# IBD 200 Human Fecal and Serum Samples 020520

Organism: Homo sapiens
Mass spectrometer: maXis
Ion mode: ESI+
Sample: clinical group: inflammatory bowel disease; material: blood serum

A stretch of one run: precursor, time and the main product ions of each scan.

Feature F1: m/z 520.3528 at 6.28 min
86.0959 9
104.1062 35
105.1094 2
124.9988 8
166.0620 2
184.0724 100
185.0756 6
258.1088 2
337.2736 3
502.3291 4
503.3327 1

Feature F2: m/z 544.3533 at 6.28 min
86.0960 7
104.1063 39
105.1091 2
124.9989 7
146.9802 3
166.0620 1
184.0724 100
185.0757 6
186.0760 1
258.1096 3
337.2748 2
483.2477 14
484.2510 3
526.3294 4
542.3208 1

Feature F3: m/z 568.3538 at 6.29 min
86.0960 7
104.1062 43
105.1087 3
124.9986 4
146.9811 4
166.0628 1
184.0724 100
185.0763 5
258.1088 2
361.2735 2
507.2481 26
508.2502 7
509.2490 1
550.3295 4
551.3309 2
566.3226 3

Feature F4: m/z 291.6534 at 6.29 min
56.9656 5
71.0729 5
79.0543 6
81.0690 5
86.0964 18
91.0530 13
93.0682 6
104.1067 46
112.9902 47
118.9167 5
119.0861 8
124.9983 27
131.0020 12
136.9310 21
139.0290 5
154.9418 5
162.9465 39
180.9558 18
181.0253 5
184.0730 100
185.0755 9
192.9568 19
198.9699 13
210.9681 13
222.0215 5
228.9775 9
240.0994 17
254.9905 6

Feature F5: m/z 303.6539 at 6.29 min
68.0583 7
79.0549 4
86.0956 16
93.0683 5
104.1070 47
112.9904 28
118.9202 9
124.9972 15
131.0843 6
132.9983 6
136.9282 8
149.0077 5
162.9442 17
163.0128 7
165.0231 6
166.0658 5
167.0417 5
180.9594 10
184.0724 100
192.9567 17
198.9656 8
210.9058 6
210.9705 12
240.0311 5
240.0984 16
241.0036 7
249.0850 5
265.1055 5

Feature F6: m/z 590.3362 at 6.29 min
86.0965 6
104.1062 34
105.1065 4
146.9807 19
150.0952 2
158.0368 2
184.0738 4
203.1586 2
240.0982 3
307.1248 2
343.1961 3
359.2340 2
385.2657 2
407.2529 3
442.1939 2
443.1863 2
518.7374 2
531.2481 100
532.2559 29
533.2466 5

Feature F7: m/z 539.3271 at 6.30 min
86.0961 8
104.0063 2
104.1064 63
146.9800 7
163.0767 2
171.1156 2
184.0723 100
221.0152 2
258.1083 2
337.2808 3
361.2754 2
473.1951 2
483.2502 75
484.2556 9
509.7831 3
526.3308 16
539.3229 3

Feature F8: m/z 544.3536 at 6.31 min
86.0958 10
95.0843 1
104.1063 38
105.1100 3
124.9987 8
146.9777 2
166.0630 2
184.0725 100
185.0747 5
186.0782 1
258.1089 2
483.2476 6
484.2493 1
526.3286 3

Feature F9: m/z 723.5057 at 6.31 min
104.1064 100
422.4299 32

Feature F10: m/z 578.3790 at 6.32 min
104.1058 100
133.0855 64
164.1095 71
402.4811 66
534.0179 62

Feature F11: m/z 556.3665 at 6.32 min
89.0608 80
159.1376 100
189.1507 70
473.7483 63
554.3028 61

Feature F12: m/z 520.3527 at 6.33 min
71.0853 5
81.0695 5
85.1010 5
86.0960 14
87.0993 3
95.0861 3
104.1061 32
125.0006 4
146.9810 100
169.0837 3
173.1501 2
184.0728 87
185.0797 6
193.0826 3
239.2364 2
257.2234 3
257.2451 5
258.1084 3
275.2565 3
313.2734 73
314.2759 20
335.2513 4
337.2750 4
459.2507 46
460.2552 9
461.2509 3
502.3351 7
518.3200 17

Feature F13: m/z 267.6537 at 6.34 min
71.0884 6
84.9581 13
86.0958 31
87.0975 9
98.9834 10
104.1065 32
118.9214 24
124.9987 49
130.0253 11
136.9295 12
139.0289 7
162.9456 34
166.0623 17
180.9566 18
181.0278 17
184.0731 100
192.9561 7
198.9659 16
216.9797 6
228.9753 7
240.1017 16

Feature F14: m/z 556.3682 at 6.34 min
104.1091 100
352.8304 39
478.3306 74
533.7916 36

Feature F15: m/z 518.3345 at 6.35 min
71.0869 3
81.0688 4
83.0830 3
85.1005 2
86.0964 14
95.0858 6
97.1004 3
104.1066 21
105.1085 2
109.1012 4
123.1164 3
124.9988 7
146.9810 100
147.9837 2
148.9836 2
184.0725 43
240.1012 3
240.2431 3
257.2476 4
258.2501 3
313.2726 78
314.2768 23
315.2761 3
335.2559 2
337.2633 2
459.2476 40
460.2507 12
502.3365 2

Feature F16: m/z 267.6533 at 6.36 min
71.0718 8
86.0956 29
87.0989 8
104.1056 37
105.1061 9
112.9887 20
118.9185 15
124.9996 66
131.0017 19
136.9289 25
162.9453 37
166.0608 13
178.9392 11
180.9569 6
181.0319 8
184.0717 100
185.0759 18
198.9673 18
216.9780 6
240.0232 7
240.0983 32
258.0421 8

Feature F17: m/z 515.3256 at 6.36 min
67.0548 1
86.0956 10
104.1053 9
133.0849 2
140.0934 2
146.9809 61
164.9928 2
184.0724 7
203.1605 2
240.1003 10
257.2484 2
313.2723 44
314.2714 8
335.2515 5
359.1781 6
359.7021 2
360.1909 2
449.1897 2
459.1667 2
459.2473 100
460.2516 20
461.2628 2
485.7762 2
486.2802 3
512.3268 17
512.8245 11
513.2691 3
513.3198 3

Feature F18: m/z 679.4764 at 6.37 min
104.1081 100
440.2045 73
456.8839 51

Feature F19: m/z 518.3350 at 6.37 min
69.0702 5
85.1013 6
86.0953 17
87.0962 6
95.0848 5
103.0739 8
104.1067 34
124.9940 3
146.9800 57
147.9834 4
181.0210 3
184.0727 100
185.0793 5
313.2734 79
314.2773 18
315.2766 3
337.2727 3
358.8734 3
430.1895 3
443.2726 3
459.2462 37
460.2553 7

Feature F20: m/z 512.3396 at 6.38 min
87.0616 53
104.1054 69
145.1244 32
184.0707 43
422.8797 33
509.3063 64
509.3466 100
510.3154 36

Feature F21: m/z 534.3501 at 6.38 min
453.8266 57
531.3262 100

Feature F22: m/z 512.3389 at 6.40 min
328.8904 75
419.2091 94
466.9952 88
469.2662 95
509.3170 90
509.8291 100

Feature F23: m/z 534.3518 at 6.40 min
104.1068 100
219.1019 63
364.7490 55
371.0620 71
531.8221 57

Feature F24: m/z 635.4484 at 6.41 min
635.4332 100

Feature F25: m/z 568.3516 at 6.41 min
86.0954 7
104.1063 45
124.9954 4
146.9823 10
166.0631 3
184.0723 100
185.0751 8
189.0395 2
258.1080 3
363.2931 2
387.2904 4
509.2631 5
510.2745 2
552.3492 7
553.3395 2

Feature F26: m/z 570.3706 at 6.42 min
86.0951 8
104.1066 41
105.1089 2
124.9985 8
146.9818 2
166.0621 3
184.0727 100
185.0750 6
258.1090 3
387.2894 3
509.2678 1
552.3448 5
553.3541 2
568.3356 1

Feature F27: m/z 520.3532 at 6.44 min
85.1002 1
86.0962 4
104.1062 47
105.1085 3
123.1157 1
146.9815 22
176.9919 2
184.0718 5
313.2733 20
314.2769 5
415.2217 4
459.1606 1
459.2482 100
460.2499 22
461.2527 4
518.3198 8

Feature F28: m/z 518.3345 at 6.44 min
71.0847 1
85.1009 1
86.0957 13
95.0845 1
104.1063 69
105.1100 5
124.9988 1
146.9811 25
162.9449 3
163.0152 1
176.9907 1
180.9560 2
181.0242 1
184.0723 4
240.0982 2
313.2743 27
314.2779 7
415.2219 4
449.1973 1
459.2479 100
460.2512 25
461.2547 5
478.2607 2
478.3288 6
479.3300 2

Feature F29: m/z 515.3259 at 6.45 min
86.0959 3
104.1063 70
105.1094 4
146.9808 5
240.0980 2
313.2738 7
314.2779 2
359.1805 1
415.2257 1
449.1965 2
459.2484 100
460.2518 16
461.2537 1
475.2124 1
478.2592 2
478.3289 9
479.3333 4
485.7753 8
486.2782 4
486.7776 1
512.3280 1
512.8302 2

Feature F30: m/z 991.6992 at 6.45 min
104.1067 10
184.0731 4
478.3288 3
496.3389 100
497.3438 25
498.3435 4
510.3560 1
518.3256 3
519.3275 1
599.4354 3

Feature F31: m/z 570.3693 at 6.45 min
86.0960 12
104.1064 94
105.1091 3
124.9986 5
159.1191 2
162.9442 5
184.0722 100
185.0764 11
240.0335 3
258.1129 8
271.1751 2
364.7875 2
388.3016 3
406.1637 2
419.1801 4
420.1959 3
431.1871 5
440.1873 7
449.1975 6
475.2167 3
478.2583 3
479.2678 3
482.7369 6
518.3376 2
534.2863 4
552.3342 4

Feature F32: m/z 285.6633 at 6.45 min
85.1004 5
86.0954 14
95.0834 9
104.1057 73
105.1085 7
112.9898 60
118.9189 13
121.0201 10
124.9988 23
131.0003 18
136.9308 15
139.0310 12
158.0392 5
162.9457 29
163.0120 12
166.0650 11
167.0417 8
174.9474 5
180.9563 21
184.0723 100
192.9549 25
198.9666 7
208.0044 7
210.9682 13
228.9775 27
236.9823 7
240.0313 18
254.9962 5

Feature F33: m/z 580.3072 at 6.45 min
86.0937 9
104.1059 100
105.1086 9
162.9461 17
180.9557 9
184.0719 11
236.9839 9
240.0990 10
254.9918 6
277.1508 7
419.1801 9
431.1829 22
437.1918 10
440.1925 12
449.1994 11
450.1993 6
459.2461 25
460.2495 15
475.2071 7
478.2614 35
478.3248 7
479.2650 8
482.7358 10
483.2308 12
518.3223 8
519.3341 10
534.2862 31
535.3024 8

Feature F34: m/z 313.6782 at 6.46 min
85.0984 13
86.0950 9
97.0663 7
104.1059 43
112.9894 36
136.9344 11
149.0096 8
158.0369 31
159.9874 7
162.9455 18
166.0613 8
167.0434 18
180.9558 9
184.0722 100
192.9521 7
208.0015 8
210.9663 18
224.1031 10
240.0949 22
255.0003 10
256.0021 15
277.1502 11
295.1933 30
296.0566 13
296.1958 10

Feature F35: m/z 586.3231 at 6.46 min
104.1065 56
203.0059 4
240.0276 3
263.0811 3
299.1416 4
313.2748 4
314.2769 3
431.1942 4
437.2044 9
459.2479 100
460.2498 21
461.2490 3
499.1695 4
518.3208 39
558.0175 3
583.3391 9

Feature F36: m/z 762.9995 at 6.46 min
86.0958 1
104.1059 51
105.1091 4
184.0730 25
185.0788 1
459.2451 11
485.7767 1
496.3383 8
515.3113 17
515.8151 14
516.3177 3
518.3210 100
519.3242 20
520.3277 4
534.2824 1
534.7979 1
630.2601 1
759.6371 1
760.5833 21

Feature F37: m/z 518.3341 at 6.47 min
71.0720 1
86.0954 9
95.0847 1
104.1063 67
105.1095 5
146.9806 20
162.9451 2
163.0158 1
180.9559 2
184.0732 4
240.0988 2
313.2729 24
314.2771 6
415.2212 3
419.1882 1
449.1975 2
459.2479 100
460.2507 25
461.2552 4
478.2630 1
478.3278 5
479.3317 2

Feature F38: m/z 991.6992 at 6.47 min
104.1064 9
184.0724 5
478.3267 4
496.3396 100
497.3428 22
498.3459 5
510.3578 2
518.3199 2
519.3215 1
599.4426 3

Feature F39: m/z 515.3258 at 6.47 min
86.0962 6
104.1063 72
105.1084 3
146.9811 5
184.0741 1
240.0979 3
313.2734 9
314.2746 1
359.1792 2
449.1974 1
459.2479 100
460.2511 16
461.2530 1
475.2127 2
478.2602 3
478.3279 13
479.3330 2
485.7748 8
486.2785 5
486.7767 1
499.3281 1
512.3222 2
512.8264 1

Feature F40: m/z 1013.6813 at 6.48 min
86.0953 1
104.1066 27
105.1101 2
459.2490 8
460.2582 2
496.3370 2
497.3359 1
510.3520 3
518.3212 100
519.3262 22
520.3303 4
763.4710 2
1010.6472 2
1011.1543 2
1011.6533 2

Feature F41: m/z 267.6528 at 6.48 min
86.0954 17
98.9828 3
104.1063 65
112.0157 3
112.9901 56
118.9199 13
124.9988 19
131.0019 11
136.9302 27
137.0004 4
139.0323 6
154.9411 13
158.0357 4
162.9461 39
163.0162 6
166.0590 10
180.9566 33
181.0243 3
184.0725 100
185.0773 6
192.9586 11
198.9647 9
210.9681 22
228.9786 14
236.9818 7
240.0286 6
254.9916 4
258.0440 6

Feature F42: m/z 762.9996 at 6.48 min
104.1060 63
184.0730 100
185.0758 9
459.2484 12
496.3393 7
497.3451 5
515.3065 26
515.8129 17
516.3157 6
518.3211 97
519.3239 31
520.3232 9
534.2847 5
617.0969 5
742.1975 3
759.6428 7
760.5861 84

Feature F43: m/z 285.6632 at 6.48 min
71.0718 6
84.9637 5
86.0968 12
104.1061 61
112.9898 61
124.9998 30
131.0011 8
136.9270 6
139.0279 4
154.9397 8
158.0383 6
162.9469 23
166.0618 6
180.9574 12
184.0733 100
185.0782 7
192.9555 26
198.9668 11
208.0036 8
210.9679 22
216.9877 9
226.0109 6
228.9797 8
240.0313 8
240.1011 9
246.9826 5
258.0403 6
278.1488 5

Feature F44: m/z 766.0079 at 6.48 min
104.1064 81
105.1088 6
184.0693 5
185.0751 9
485.7741 5
496.3418 14
515.3068 17
515.8120 12
516.3176 10
516.8136 5
518.3207 100
519.3260 24
534.2749 7
580.2878 5
623.4993 6
762.5895 17
762.9804 25
763.4867 21
763.5829 6
763.9881 13
764.4673 10

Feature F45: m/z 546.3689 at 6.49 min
86.0959 7
104.1063 29
105.1093 3
124.9990 5
184.0725 100
185.0757 5
258.1086 2
363.2898 2
528.3444 4

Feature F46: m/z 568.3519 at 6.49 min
86.0920 3
104.1061 64
146.9798 14
184.0727 17
207.1072 3
363.2823 6
364.2945 4
385.2753 3
478.2673 3
509.2642 100
510.2701 28
512.2779 3
534.2861 5

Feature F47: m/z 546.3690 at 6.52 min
83.0845 1
86.0961 11
104.1063 33
105.1080 3
109.0978 1
124.9993 6
135.1143 1
146.9809 18
153.1312 1
184.0723 100
185.0776 6
186.0765 1
258.1102 3
339.2871 13
340.2874 3
363.2903 1
485.2617 10
486.2714 2
528.3430 3
529.3486 2
544.3390 3

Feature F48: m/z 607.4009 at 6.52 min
104.1058 100
133.0835 37
159.1373 32
191.1256 35
220.1484 28
259.8187 26
260.0438 31
549.1789 30
552.9707 29
560.2944 32
604.3768 27

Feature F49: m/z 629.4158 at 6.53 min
159.1374 74
528.2849 100
544.3343 60
545.3462 59
568.3271 68

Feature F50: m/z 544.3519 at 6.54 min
86.0955 16
104.1054 36
146.9809 57
184.0733 100
258.1102 6
339.2887 51
340.2928 13
461.9536 5
485.2626 50
486.2609 12
487.2562 5
541.8527 6
542.3434 5

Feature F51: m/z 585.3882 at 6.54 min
89.0591 70
177.1114 43
518.3318 39
558.0038 38
559.0295 38
582.8607 82
583.3373 100
